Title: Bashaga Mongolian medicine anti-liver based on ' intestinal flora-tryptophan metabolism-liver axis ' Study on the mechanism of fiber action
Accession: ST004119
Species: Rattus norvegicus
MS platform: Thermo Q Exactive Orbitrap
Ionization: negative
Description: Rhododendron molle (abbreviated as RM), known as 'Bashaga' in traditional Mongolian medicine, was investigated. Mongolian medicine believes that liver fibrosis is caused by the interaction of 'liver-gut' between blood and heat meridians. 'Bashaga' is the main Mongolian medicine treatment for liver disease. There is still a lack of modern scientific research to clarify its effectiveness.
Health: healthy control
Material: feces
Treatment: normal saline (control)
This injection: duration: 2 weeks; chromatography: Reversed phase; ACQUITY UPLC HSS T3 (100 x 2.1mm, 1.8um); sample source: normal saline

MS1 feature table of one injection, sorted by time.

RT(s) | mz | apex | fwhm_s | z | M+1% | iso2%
10 | 447.813 | 1.0e4 | 11 | - | - | -
16 | 244.903 | 1.9e4 | 48 | - | - | -
16 | 375.830 | 1.6e4 | 17 | - | - | -
16 | 305.891 | 1.6e4 | 15 | - | - | -
16 | 121.903 | 1.6e4 | 24 | - | - | -
16 | 196.921 | 1.4e4 | 39 | - | - | -
16 | 378.790 | 1.3e4 | 22 | - | - | -
16 | 253.849 | 8.9e3 | 20 | - | - | -
18 | 203.799 | 1.9e4 | 17 | - | - | -
18 | 498.784 | 1.6e4 | 11 | - | - | -
18 | 143.951 | 1.5e4 | 26 | - | - | -
18 | 261.775 | 1.5e4 | 13 | - | - | -
23 | 142.946 | 2.0e4 | 24 | - | - | -
23 | 350.783 | 2.0e4 | 28 | - | - | -
23 | 162.878 | 2.0e4 | 33 | - | - | -
23 | 322.843 | 1.8e4 | 20 | - | - | -
23 | 208.837 | 1.8e4 | 15 | - | - | -
25 | 368.773 | 3.0e4 | 46 | - | - | -
25 | 250.892 | 1.6e4 | 17 | - | - | -
25 | 517.774 | 1.5e4 | 35 | - | - | -
25 | 364.783 | 9.2e3 | 11 | - | - | -
25 | 274.847 | 8.5e3 | 9 | - | - | -
27 | 169.906 | 2.1e4 | 13 | - | - | -
27 | 351.833 | 1.9e4 | 48 | - | - | -
27 | 190.866 | 1.9e4 | 37 | - | - | -
27 | 424.783 | 1.8e4 | 46 | - | - | -
27 | 263.889 | 1.2e4 | 39 | - | - | -
29 | 157.930 | 1.9e4 | 35 | - | - | -
29 | 322.851 | 1.6e4 | 48 | - | - | -
29 | 116.933 | 1.6e4 | 30 | - | - | -
29 | 159.918 | 1.5e4 | 17 | - | - | -
29 | 207.903 | 1.4e4 | 20 | - | - | -
31 | 393.796 | 5.9e4 | 50 | - | - | -
31 | 220.873 | 2.7e4 | 33 | - | - | -
31 | 198.907 | 2.3e4 | 35 | - | - | -
31 | 349.867 | 2.2e4 | 35 | - | - | -
31 | 242.801 | 1.8e4 | 39 | - | - | -
31 | 296.831 | 1.7e4 | 35 | - | - | -
31 | 149.023 | 7.8e3 | 17 | - | - | -
34 | 197.906 | 3.7e4 | 48 | - | - | -
